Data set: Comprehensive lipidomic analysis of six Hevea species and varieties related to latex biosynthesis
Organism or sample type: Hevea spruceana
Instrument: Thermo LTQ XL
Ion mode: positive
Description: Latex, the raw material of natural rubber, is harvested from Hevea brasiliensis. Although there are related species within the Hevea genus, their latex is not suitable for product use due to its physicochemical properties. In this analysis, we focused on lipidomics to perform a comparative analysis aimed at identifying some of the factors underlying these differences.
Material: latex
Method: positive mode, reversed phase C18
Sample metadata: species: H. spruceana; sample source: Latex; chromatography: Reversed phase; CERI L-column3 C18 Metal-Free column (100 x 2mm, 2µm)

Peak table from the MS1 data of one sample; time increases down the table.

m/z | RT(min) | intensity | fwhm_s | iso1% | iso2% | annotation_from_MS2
678.6 | 21.62 | 1.0e4 | 21 | 63 | - |
880.7 | 21.69 | 2.5e4 | 16 | - | - |
858.7 | 21.69 | 2.4e4 | 16 | 61 | - |
696.6 | 21.69 | 1.8e4 | 16 | 47 | 30 |
643.5 | 21.76 | 5.9e4 | 16 | 45 | - |
341.3 | 21.76 | 3.4e4 | 16 | - | - |
603.5 | 21.76 | 2.6e4 | 20 | 41 | - |
337.3 | 21.76 | 2.5e4 | 16 | - | - |
659.5 | 21.76 | 2.1e4 | 16 | 53 | - |
638.6 | 21.76 | 1.7e4 | 21 | 39 | - |
666.6 | 21.76 | 1.5e4 | 21 | 43 | - |
613.5 | 21.83 | 2.5e4 | 16 | 46 | - |
569.5 | 21.97 | 1.2e4 | 16 | - | - |
926.8 | 22.10 | 3.9e4 | 24 | 70 | 23 |
881.7 | 22.10 | 2.4e4 | 29 | 56 | - |
673.6 | 22.10 | 2.3e4 | 16 | 66 | - |
778.7 | 22.10 | 2.2e4 | 29 | 58 | - |
750.6 | 22.10 | 2.0e4 | 12 | 55 | - |
682.6 | 22.17 | 4.4e4 | 20 | 43 | - |
670.6 | 22.17 | 3.7e4 | 16 | 49 | - | C41H83NO5 [M+H]+
872.7 | 22.17 | 2.9e4 | 20 | 51 | - |
894.7 | 22.17 | 2.5e4 | 16 | 55 | - |
692.6 | 22.17 | 1.7e4 | 16 | - | - |
704.6 | 22.17 | 1.6e4 | 16 | - | - |
355.1 | 22.24 | 1.4e4 | 41 | - | - |
832.2 | 22.24 | 1.3e4 | 16 | - | - |
710.7 | 22.24 | 1.3e4 | 24 | - | - |
833.2 | 22.24 | 1.2e4 | 20 | - | - |
902.7 | 22.37 | 1.2e4 | 20 | 58 | - |
715.2 | 22.44 | 1.4e4 | 208 | - | - |
812.7 | 22.44 | 1.3e4 | 25 | 52 | - |
570.4 | 22.51 | 2.5e4 | 16 | 41 | - |
882.7 | 22.58 | 1.0e4 | 21 | - | - |
996.8 | 22.65 | 3.2e4 | 16 | 81 | - |
968.8 | 22.65 | 2.8e4 | 12 | - | - |
970.8 | 22.65 | 2.3e4 | 16 | 65 | - |
859.6 | 22.65 | 2.2e4 | 16 | - | - |
645.5 | 22.65 | 2.2e4 | 16 | 44 | - |
942.8 | 22.65 | 2.1e4 | 16 | 68 | - |
854.7 | 22.65 | 1.8e4 | 16 | 41 | - |
1225.8 | 22.65 | 1.3e4 | 16 | 77 | - |
1220.9 | 22.65 | 1.3e4 | 16 | 75 | - |
605.5 | 22.65 | 1.1e4 | 16 | - | - |
339.3 | 22.65 | 1.1e4 | 16 | - | - |
684.6 | 22.72 | 1.5e5 | 17 | 49 | 11 |
706.6 | 22.72 | 5.0e4 | 17 | 49 | - |
666.6 | 22.72 | 1.8e4 | 17 | 47 | - |
696.6 | 22.72 | 1.3e4 | 21 | - | - |
722.6 | 22.72 | 1.1e4 | 17 | - | - |
807.2 | 22.78 | 1.3e4 | 131 | 59 | - |
726.6 | 22.85 | 1.1e4 | 16 | - | - |
861.7 | 22.92 | 1.8e5 | 20 | 56 | 18 |
856.7 | 22.92 | 1.6e5 | 20 | 61 | 19 |
884.7 | 22.92 | 1.1e5 | 20 | 57 | 19 |
877.6 | 22.92 | 6.1e4 | 20 | 62 | 21 |
397.4 | 22.92 | 3.7e4 | 20 | 30 | - |
754.6 | 22.92 | 1.3e4 | 21 | 69 | - |
906.3 | 22.99 | 2.3e4 | 25 | 76 | - |
727.5 | 22.99 | 1.7e4 | 20 | 64 | - |
429.1 | 23.06 | 1.2e4 | 25 | - | - |
702.6 | 23.13 | 1.6e4 | 16 | - | - |
882.7 | 23.13 | 1.5e4 | 20 | 66 | - |
904.7 | 23.13 | 1.2e4 | 16 | - | - |
1072.8 | 23.13 | 1.1e4 | 25 | - | - |
698.7 | 23.19 | 4.0e4 | 17 | - | - |
648.4 | 23.26 | 1.3e5 | 16 | 23 | - |
1222.9 | 23.26 | 2.8e4 | 25 | 93 | - |
1227.8 | 23.26 | 2.4e4 | 16 | 108 | - |
835.6 | 23.26 | 1.5e4 | 37 | - | - |
647.5 | 23.39 | 2.1e7 | 13 | 0 | - |
648.4 | 23.39 | 6.7e4 | 20 | 45 | - |
648.4 | 23.39 | 5.5e4 | 17 | 55 | - |
647.2 | 23.39 | 4.2e4 | 13 | 64 | - |
648.3 | 23.39 | 3.4e4 | 17 | - | - |
648.1 | 23.39 | 3.1e4 | 13 | - | - |
1106.7 | 23.39 | 2.9e4 | 21 | - | - |
646.9 | 23.39 | 2.5e4 | 13 | - | - |
647.0 | 23.39 | 2.2e4 | 13 | - | - |
646.9 | 23.39 | 1.9e4 | 17 | - | - |
295.2 | 23.39 | 1.1e4 | 44 | - | - |
647.5 | 23.41 | 2.2e7 | 13 | 0 | - |
650.5 | 23.41 | 3.7e5 | 17 | 17 | - |
648.6 | 23.41 | 6.6e4 | 17 | - | - |
648.5 | 23.41 | 6.4e4 | 13 | - | - |
648.5 | 23.41 | 6.3e4 | 13 | - | - |
647.7 | 23.41 | 5.9e4 | 17 | - | - |
347.2 | 23.41 | 5.7e4 | 17 | - | - |
647.2 | 23.41 | 5.3e4 | 13 | 59 | - |
647.7 | 23.41 | 5.2e4 | 17 | - | - |
648.6 | 23.41 | 5.1e4 | 9 | - | - |
647.2 | 23.41 | 5.0e4 | 17 | 63 | - |
403.2 | 23.41 | 5.0e4 | 17 | - | - |
647.7 | 23.41 | 4.9e4 | 17 | - | - |
647.7 | 23.41 | 4.6e4 | 17 | - | - |
647.2 | 23.41 | 4.3e4 | 13 | 63 | - |
591.4 | 23.41 | 4.3e4 | 17 | - | - |
355.2 | 23.41 | 4.2e4 | 17 | - | - |
647.7 | 23.41 | 4.1e4 | 17 | - | - |
647.2 | 23.41 | 4.0e4 | 13 | 67 | - |
647.8 | 23.41 | 3.9e4 | 17 | - | - |
647.8 | 23.41 | 3.7e4 | 17 | - | - |
647.2 | 23.41 | 3.7e4 | 17 | 55 | - |
647.7 | 23.41 | 3.6e4 | 17 | - | - |
1129.9 | 23.41 | 3.6e4 | 21 | - | - |
501.3 | 23.41 | 3.6e4 | 13 | - | - |
647.2 | 23.41 | 3.4e4 | 13 | 58 | - |
647.9 | 23.41 | 3.4e4 | 13 | - | - |
647.1 | 23.41 | 3.4e4 | 13 | 59 | - |
647.1 | 23.41 | 3.4e4 | 13 | 59 | - |
648.3 | 23.41 | 3.3e4 | 13 | - | - |
647.9 | 23.41 | 3.1e4 | 13 | - | - |
647.1 | 23.41 | 3.1e4 | 13 | 65 | - |
647.1 | 23.41 | 3.0e4 | 13 | 66 | - |
708.5 | 23.41 | 3.0e4 | 28 | - | - |
647.1 | 23.41 | 2.9e4 | 17 | - | - |
647.0 | 23.41 | 2.9e4 | 13 | - | - |
647.1 | 23.41 | 2.9e4 | 13 | - | - |
647.0 | 23.41 | 2.7e4 | 13 | - | - |
648.2 | 23.41 | 2.7e4 | 13 | - | - |
648.2 | 23.41 | 2.7e4 | 13 | - | - |
648.2 | 23.41 | 2.5e4 | 17 | - | - |
648.1 | 23.41 | 2.5e4 | 13 | - | - |
647.0 | 23.41 | 2.4e4 | 17 | - | - |
647.0 | 23.41 | 2.1e4 | 13 | - | - |
646.8 | 23.41 | 2.0e4 | 13 | - | - |
646.9 | 23.41 | 2.0e4 | 13 | - | - |
646.8 | 23.41 | 1.8e4 | 13 | - | - |
647.0 | 23.41 | 1.6e4 | 17 | - | - |
646.9 | 23.41 | 1.5e4 | 13 | - | - |
497.2 | 23.41 | 1.3e4 | 40 | - | - |
646.7 | 23.41 | 1.2e4 | 13 | - | - |
648.5 | 23.48 | 8.4e6 | 13 | - | - |
647.6 | 23.48 | 6.1e4 | 17 | 66 | - |
647.7 | 23.48 | 5.4e4 | 17 | - | - |
647.7 | 23.48 | 4.1e4 | 17 | - | - |
647.8 | 23.48 | 3.0e4 | 12 | - | - |
814.7 | 23.48 | 2.9e4 | 15 | - | - |
459.3 | 23.48 | 2.5e4 | 20 | - | - |
648.1 | 23.48 | 2.4e4 | 13 | - | - |
646.9 | 23.48 | 1.7e4 | 17 | - | - |
1010.5 | 23.48 | 1.4e4 | 114 | - | - |
646.9 | 23.48 | 1.3e4 | 17 | - | - |
1146.6 | 23.48 | 1.3e4 | 29 | - | - |
647.5 | 23.54 | 1.2e7 | 15 | 0 | - |
648.5 | 23.54 | 5.2e6 | 12 | - | - |
837.7 | 23.54 | 1.3e5 | 15 | 52 | 9 |
832.7 | 23.54 | 7.9e4 | 15 | 57 | - |
860.7 | 23.54 | 6.6e4 | 19 | 59 | - |
994.8 | 23.54 | 5.0e4 | 12 | 68 | - |
663.5 | 23.54 | 5.0e4 | 28 | 44 | - |
853.6 | 23.54 | 4.7e4 | 12 | 47 | - |
949.8 | 23.54 | 3.4e4 | 12 | - | - |
397.4 | 23.67 | 4.7e4 | 23 | 25 | - |
818.7 | 23.67 | 3.0e4 | 15 | 71 | - |
846.7 | 23.67 | 2.6e4 | 15 | - | - |
810.7 | 23.67 | 2.2e4 | 19 | - | - |
863.7 | 23.73 | 1.6e5 | 15 | 55 | 16 |
858.7 | 23.73 | 1.4e5 | 15 | 57 | - | C53H96NO7+
886.7 | 23.73 | 1.0e5 | 15 | 60 | 18 |
879.6 | 23.73 | 5.2e4 | 15 | 45 | 21 |
980.3 | 23.73 | 4.7e4 | 11 | - | - |
982.3 | 23.73 | 3.5e4 | 15 | 48 | - |
712.7 | 23.73 | 2.6e4 | 15 | 44 | - |
838.7 | 23.73 | 1.7e4 | 15 | 70 | - |
429.1 | 23.73 | 1.3e4 | 23 | - | - |
647.5 | 23.79 | 1.4e6 | 27 | - | - |
1074.8 | 23.79 | 1.9e4 | 16 | 86 | - |
1079.8 | 23.79 | 1.2e4 | 20 | - | - |
1198.9 | 23.86 | 1.5e4 | 20 | 69 | 26 |
1203.8 | 23.86 | 1.3e4 | 12 | - | - |
737.6 | 23.86 | 1.0e4 | 16 | - | - |
884.7 | 23.93 | 3.0e4 | 16 | 62 | - |
782.7 | 23.93 | 2.4e4 | 16 | 56 | - |
906.7 | 23.93 | 2.3e4 | 12 | - | - |
791.2 | 23.93 | 2.3e4 | 270 | - | - |
1064.9 | 23.93 | 2.1e4 | 12 | - | - |
754.6 | 23.93 | 1.8e4 | 20 | - | - |
1036.9 | 23.93 | 1.8e4 | 12 | 66 | - |
929.8 | 23.93 | 1.1e4 | 12 | - | - |
699.6 | 24.00 | 7.1e4 | 20 | 45 | 9 |
1224.9 | 24.00 | 5.8e4 | 20 | 77 | - |
1229.9 | 24.07 | 5.2e4 | 24 | 74 | - |
730.7 | 24.13 | 3.1e4 | 16 | 45 | - |
1002.8 | 24.13 | 1.9e4 | 16 | - | - |
707.6 | 24.13 | 1.2e4 | 12 | - | - |
755.6 | 24.13 | 9.6e3 | 24 | 62 | - |
879.6 | 24.27 | 1.8e4 | 16 | - | - |
1054.3 | 24.41 | 5.9e4 | 16 | 97 | - |
1076.8 | 24.48 | 2.1e4 | 20 | 67 | - |
812.7 | 24.48 | 1.2e4 | 16 | - | - |
1081.8 | 24.48 | 1.1e4 | 20 | 55 | - |
874.7 | 24.48 | 1.1e4 | 41 | 74 | - |
860.7 | 24.54 | 2.7e5 | 16 | 54 | 16 | C53H98NO7+
888.8 | 24.54 | 2.1e5 | 16 | 60 | 19 |
866.7 | 24.54 | 1.8e5 | 16 | 35 | 7 |
881.7 | 24.54 | 9.1e4 | 20 | 61 | 24 |
397.4 | 24.54 | 6.8e4 | 16 | 38 | - |
840.7 | 24.54 | 3.5e4 | 24 | 63 | - |
795.6 | 24.54 | 2.7e4 | 16 | 35 | - |
1200.9 | 24.54 | 2.1e4 | 20 | 77 | - |
1205.9 | 24.54 | 2.0e4 | 20 | 61 | - |
796.6 | 24.54 | 1.9e4 | 20 | - | - |
429.3 | 24.54 | 1.5e4 | 16 | - | - |
817.6 | 24.54 | 1.0e4 | 20 | - | - |
750.6 | 24.61 | 9.4e4 | 16 | 60 | 26 |
768.7 | 24.61 | 3.2e4 | 16 | 47 | - |
749.6 | 24.61 | 2.8e4 | 16 | - | - |
789.6 | 24.61 | 1.4e4 | 16 | 45 | - |
690.6 | 24.68 | 2.5e5 | 16 | 48 | 11 |
719.6 | 24.68 | 1.6e5 | 16 | 26 | - |
673.6 | 24.68 | 1.1e5 | 16 | 50 | - |
1226.9 | 24.68 | 8.6e4 | 16 | 63 | - |
413.3 | 24.68 | 8.1e4 | 16 | - | - |
1231.9 | 24.68 | 7.3e4 | 20 | 75 | - |
695.5 | 24.68 | 5.5e4 | 16 | 41 | - |
838.7 | 24.68 | 4.7e4 | 16 | 54 | - |
711.5 | 24.68 | 3.2e4 | 12 | - | - |
453.3 | 24.68 | 3.2e4 | 16 | - | - |
481.4 | 24.68 | 2.4e4 | 16 | - | - |
467.4 | 24.68 | 1.6e4 | 20 | - | - |
591.5 | 24.68 | 1.5e4 | 12 | - | - |
705.6 | 24.68 | 1.2e4 | 32 | - | - |
1255.0 | 24.68 | 1.2e4 | 24 | 78 | - |
1247.9 | 24.68 | 1.1e4 | 24 | 112 | - |
718.6 | 24.74 | 1.8e5 | 20 | - | - |
866.7 | 24.74 | 3.4e4 | 16 | 65 | - |
1017.8 | 24.74 | 2.2e4 | 12 | 53 | - |
1062.9 | 24.81 | 2.8e4 | 16 | 88 | - |
810.7 | 24.88 | 3.0e4 | 20 | 59 | - |
782.7 | 24.88 | 2.4e4 | 20 | 62 | - |
882.7 | 24.88 | 2.3e4 | 16 | - | - |
623.6 | 24.88 | 1.3e4 | 16 | - | - |
765.6 | 24.88 | 1.1e4 | 16 | - | - |
1030.8 | 24.94 | 2.5e4 | 16 | 65 | - |
1010.4 | 24.94 | 1.3e4 | 133 | - | - |
427.3 | 24.94 | 1.1e4 | 32 | - | - |
1130.3 | 25.01 | 8.4e4 | 16 | 58 | - |
1128.3 | 25.01 | 7.0e4 | 16 | 101 | - |
732.6 | 25.01 | 3.1e4 | 16 | - | - |
886.8 | 25.01 | 2.5e4 | 12 | - | - |
704.6 | 25.01 | 2.2e4 | 16 | - | - |
914.8 | 25.01 | 1.9e4 | 16 | 60 | - |
758.7 | 25.08 | 2.6e4 | 16 | 54 | - |
1078.8 | 25.15 | 1.9e4 | 20 | 62 | - |
1228.9 | 25.28 | 7.4e4 | 20 | 70 | 27 |
1233.9 | 25.28 | 6.3e4 | 20 | 77 | - |
963.7 | 25.35 | 2.8e5 | 16 | 68 | 22 |
1008.8 | 25.35 | 1.7e5 | 16 | 66 | 26 |
980.8 | 25.35 | 7.4e4 | 20 | 64 | 20 |
985.7 | 25.35 | 4.1e4 | 20 | 59 | - |
1001.7 | 25.35 | 3.9e4 | 16 | 62 | 24 |
1257.0 | 25.35 | 1.0e4 | 32 | - | - |
694.6 | 25.42 | 1.6e5 | 20 | 48 | 13 |
666.6 | 25.42 | 1.6e5 | 16 | 52 | 10 | C44H76NO3+
649.6 | 25.42 | 9.2e4 | 16 | 40 | 10 |
389.3 | 25.42 | 5.6e4 | 20 | 26 | - |
429.3 | 25.42 | 3.6e4 | 12 | 31 | - |
671.5 | 25.42 | 3.5e4 | 20 | - | - |
687.5 | 25.42 | 2.5e4 | 24 | 59 | - |
893.7 | 25.42 | 2.5e4 | 16 | 56 | - |
888.8 | 25.42 | 2.3e4 | 16 | - | - |
916.8 | 25.42 | 2.1e4 | 28 | 51 | - |
720.6 | 25.48 | 1.7e5 | 16 | 52 | 16 |
692.6 | 25.48 | 1.6e5 | 16 | 53 | - |
866.7 | 25.48 | 1.0e5 | 24 | - | - |
894.8 | 25.48 | 8.1e4 | 16 | 70 | - |
675.6 | 25.48 | 6.5e4 | 16 | 56 | - |
697.6 | 25.48 | 3.0e4 | 16 | 54 | - |
824.7 | 25.48 | 2.7e4 | 20 | 45 | - |
455.4 | 25.48 | 2.3e4 | 16 | - | - |
713.5 | 25.48 | 2.1e4 | 16 | - | - |
892.7 | 25.48 | 1.9e4 | 16 | - | - |
796.7 | 25.48 | 1.8e4 | 20 | - | - |
205.2 | 25.48 | 1.8e4 | 16 | - | - |
483.4 | 25.48 | 1.7e4 | 16 | - | - |
457.4 | 25.48 | 1.7e4 | 16 | - | - |
920.8 | 25.48 | 1.4e4 | 36 | - | - |
469.4 | 25.48 | 1.3e4 | 16 | - | - |
416.3 | 25.48 | 1.2e4 | 16 | - | - |
977.7 | 25.55 | 2.0e5 | 20 | 69 | 19 |
1202.3 | 25.55 | 9.2e4 | 12 | 116 | - |
1022.8 | 25.55 | 6.7e4 | 16 | 76 | 29 |
1015.7 | 25.55 | 2.2e4 | 20 | 50 | - |
999.7 | 25.55 | 2.1e4 | 16 | 62 | - |
779.7 | 25.55 | 1.0e4 | 16 | - | - |
955.8 | 25.62 | 1.5e4 | 24 | - | - |
906.7 | 25.62 | 1.1e4 | 12 | - | - |
1193.4 | 25.62 | 1.0e4 | 16 | 91 | - |
991.8 | 25.75 | 1.6e5 | 16 | 56 | 21 |
935.7 | 25.75 | 6.7e4 | 16 | 61 | 23 |
838.7 | 25.75 | 4.3e4 | 16 | 69 | - |
810.7 | 25.75 | 3.9e4 | 20 | 57 | - |
793.7 | 25.75 | 1.8e4 | 16 | 59 | - |
1029.7 | 25.75 | 1.7e4 | 16 | 65 | - |
734.6 | 25.75 | 1.6e4 | 16 | 33 | - |
403.3 | 25.75 | 1.4e4 | 24 | - | - |
708.6 | 25.75 | 1.3e4 | 16 | 65 | - |
836.7 | 25.75 | 1.2e4 | 36 | 46 | - |
697.2 | 25.75 | 1.1e4 | 160 | - | - |
957.7 | 25.75 | 1.1e4 | 16 | - | - |
973.7 | 25.75 | 9.8e3 | 12 | - | - |
1036.8 | 25.82 | 4.3e4 | 20 | 70 | - |
1013.7 | 25.82 | 1.4e4 | 16 | 77 | - |
864.7 | 25.82 | 1.2e4 | 20 | - | - |
880.7 | 25.82 | 1.1e4 | 20 | 72 | - |
1231.0 | 25.89 | 3.1e4 | 16 | - | - |
1235.9 | 25.89 | 3.1e4 | 16 | 85 | - |
949.7 | 25.95 | 5.5e4 | 16 | 71 | - |
1027.8 | 25.95 | 2.2e4 | 16 | - | - |
994.8 | 25.95 | 2.1e4 | 40 | 61 | 21 |
1005.8 | 26.02 | 2.1e5 | 16 | 66 | 27 |
894.8 | 26.02 | 1.9e5 | 24 | 64 | - |
766.6 | 26.02 | 1.4e5 | 16 | - | - |
922.8 | 26.02 | 1.3e5 | 24 | 73 | 26 |
1276.4 | 26.02 | 8.6e4 | 16 | 119 | - |
1050.8 | 26.02 | 4.9e4 | 16 | 77 | 30 |
749.6 | 26.02 | 4.2e4 | 20 | - | - |
771.6 | 26.02 | 2.3e4 | 16 | - | - |
915.7 | 26.02 | 2.3e4 | 16 | - | - |
787.6 | 26.02 | 1.9e4 | 20 | 55 | - |
877.7 | 26.02 | 1.0e4 | 20 | - | - |
680.6 | 26.09 | 5.1e4 | 20 | - | - |
663.6 | 26.09 | 2.3e4 | 16 | 58 | - |
683.6 | 26.15 | 1.4e5 | 12 | - | - |
907.7 | 26.15 | 8.2e4 | 16 | 44 | 21 |
963.8 | 26.15 | 6.7e4 | 16 | 67 | - |
952.8 | 26.15 | 6.5e4 | 16 | 59 | - |
908.7 | 26.15 | 4.9e4 | 12 | 35 | - |
694.6 | 26.22 | 5.4e5 | 16 | - | - | C46H80NO3+
722.6 | 26.29 | 9.3e5 | 12 | - | - |
695.6 | 26.29 | 6.5e5 | 20 | 27 | 4 |
413.3 | 26.29 | 5.9e5 | 24 | 25 | 3 |
677.6 | 26.29 | 5.4e5 | 20 | 48 | 12 |
700.6 | 26.29 | 5.1e5 | 20 | 46 | - |
728.7 | 26.29 | 4.2e5 | 24 | 51 | 11 |
417.3 | 26.29 | 3.2e5 | 20 | 32 | - |
705.6 | 26.29 | 2.3e5 | 20 | 43 | - |
699.6 | 26.29 | 1.9e5 | 20 | 45 | 11 |
457.4 | 26.29 | 1.8e5 | 20 | 36 | - |
485.4 | 26.29 | 1.4e5 | 20 | 34 | - |
724.6 | 26.29 | 1.3e5 | 20 | 17 | - |
685.6 | 26.29 | 1.2e5 | 24 | 18 | - |
471.4 | 26.29 | 1.1e5 | 20 | 34 | - |
715.5 | 26.29 | 1.1e5 | 16 | 55 | - |
265.3 | 26.29 | 8.5e4 | 16 | - | - |
203.1 | 26.29 | 7.7e4 | 20 | - | - |
431.3 | 26.29 | 5.9e4 | 24 | 27 | - |
721.6 | 26.29 | 5.8e4 | 24 | 55 | - |
595.5 | 26.29 | 5.3e4 | 16 | 44 | - |
553.5 | 26.29 | 4.3e4 | 16 | - | - |
621.5 | 26.29 | 3.6e4 | 16 | 43 | - |
750.6 | 26.29 | 3.4e4 | 36 | 45 | - |
541.5 | 26.29 | 3.0e4 | 20 | - | - |
219.1 | 26.29 | 2.6e4 | 16 | - | - |
205.1 | 26.29 | 2.4e4 | 20 | - | - |
411.3 | 26.29 | 2.2e4 | 16 | - | - |
852.7 | 26.29 | 2.0e4 | 16 | 72 | - |
513.4 | 26.29 | 1.9e4 | 16 | - | - |
499.4 | 26.29 | 1.2e4 | 24 | - | - |
756.7 | 26.29 | 9.9e3 | 28 | - | - |
683.6 | 26.35 | 1.2e6 | 32 | - | - |
921.8 | 26.35 | 1.1e5 | 16 | - | - |
708.6 | 26.35 | 7.2e4 | 32 | - | - |
205.2 | 26.35 | 5.4e4 | 20 | - | - |
937.7 | 26.35 | 4.0e4 | 16 | 85 | - |
714.6 | 26.35 | 2.7e4 | 28 | 73 | - |
581.5 | 26.35 | 2.3e4 | 16 | - | - |
966.8 | 26.35 | 2.3e4 | 24 | 72 | - |
539.4 | 26.35 | 2.0e4 | 12 | - | - |
844.7 | 26.35 | 1.9e4 | 16 | 66 | - |
443.4 | 26.35 | 1.9e4 | 20 | - | - |
607.5 | 26.35 | 1.9e4 | 24 | - | - |
982.8 | 26.35 | 1.8e4 | 24 | 79 | - |
954.8 | 26.35 | 1.7e4 | 20 | - | - |
567.5 | 26.35 | 1.7e4 | 16 | 42 | - |
1129.9 | 26.35 | 1.3e4 | 271 | - | - |
593.5 | 26.35 | 1.2e4 | 16 | - | - |
896.8 | 26.42 | 1.4e5 | 16 | - | - | TG 54:6, C57H98O6 [M+NH4]+
1351.4 | 26.49 | 1.0e5 | 12 | 118 | - |
1350.4 | 26.49 | 7.2e4 | 12 | - | - |
897.8 | 26.55 | 5.2e5 | 16 | 37 | 12 |
924.8 | 26.55 | 4.9e5 | 16 | 65 | 6 |
870.8 | 26.55 | 1.3e5 | 20 | 64 | 21 |
599.5 | 26.55 | 1.2e5 | 16 | 38 | - |
901.7 | 26.55 | 1.1e5 | 16 | 57 | - |
917.7 | 26.55 | 7.9e4 | 16 | 66 | - |
879.7 | 26.55 | 3.5e4 | 16 | 80 | - |
951.8 | 26.55 | 3.0e4 | 16 | - | - |
866.7 | 26.55 | 2.6e4 | 24 | 79 | - |
875.7 | 26.55 | 2.0e4 | 16 | - | - |
1341.4 | 26.55 | 1.4e4 | 16 | - | - |
597.5 | 26.55 | 1.4e4 | 12 | - | - |
891.7 | 26.55 | 1.1e4 | 16 | - | - |
764.7 | 26.55 | 1.1e4 | 24 | - | - |
736.7 | 26.62 | 2.9e5 | 16 | 49 | - |
708.6 | 26.62 | 2.7e5 | 16 | 53 | 14 |
431.4 | 26.62 | 2.3e5 | 16 | 29 | - |
691.6 | 26.62 | 1.2e5 | 16 | 54 | 14 |
838.7 | 26.62 | 6.4e4 | 20 | 71 | - |
1022.9 | 26.62 | 2.8e4 | 12 | 80 | - |
